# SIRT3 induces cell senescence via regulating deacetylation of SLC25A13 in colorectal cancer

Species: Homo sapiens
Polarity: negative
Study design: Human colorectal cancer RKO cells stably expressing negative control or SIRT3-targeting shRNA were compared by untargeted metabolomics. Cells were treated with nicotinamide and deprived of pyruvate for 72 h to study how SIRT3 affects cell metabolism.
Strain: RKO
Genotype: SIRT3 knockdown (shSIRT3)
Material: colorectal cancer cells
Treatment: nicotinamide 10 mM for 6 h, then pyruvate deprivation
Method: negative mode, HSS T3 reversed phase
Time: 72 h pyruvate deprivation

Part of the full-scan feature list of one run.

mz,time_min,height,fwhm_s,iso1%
201.8004,3.53,1.9e5,7,-
184.9840,3.54,2.5e5,23,-
101.0225,3.56,1.9e6,68,-
451.0220,3.56,3.8e5,16,41
364.0367,3.56,2.8e5,37,-
232.9014,3.56,1.7e5,5,-
121.0276,3.58,1.6e6,24,-
211.8725,3.58,2.0e5,8,-
127.0130,3.60,1.5e6,9,-
216.8755,3.60,2.5e5,19,-
253.0915,3.60,1.9e5,18,-
338.8577,3.60,1.7e5,13,-
363.0333,3.61,2.2e6,37,-
215.8670,3.61,2.8e5,21,-
252.9149,3.61,2.7e5,19,-
217.8642,3.61,2.3e5,16,-
241.8906,3.61,1.7e5,17,-
422.0858,3.63,1.5e6,16,17
207.8353,3.63,2.6e5,21,-
179.9345,3.63,2.0e5,12,-
223.8986,3.63,1.7e5,19,-
91.0018,3.66,1.0e6,42,-
533.9125,3.66,2.4e5,15,-
309.8553,3.66,1.8e5,12,-
447.1171,3.66,1.7e5,5,-
96.9677,3.68,2.1e6,17,-
203.0480,3.68,3.5e5,14,-
205.8381,3.68,3.1e5,16,-
191.8535,3.68,1.9e5,6,-
224.9198,3.68,1.8e5,18,-
132.8659,3.70,1.7e6,17,-
189.8564,3.70,1.1e6,106,-
307.8545,3.70,4.3e5,38,-
115.9188,3.70,4.0e5,55,-
209.9174,3.70,3.3e5,12,-
233.9291,3.70,3.0e5,34,-
336.0589,3.70,2.7e5,8,-
258.9144,3.70,2.6e5,7,-
336.9534,3.70,2.3e5,6,-
227.8930,3.70,2.3e5,5,-
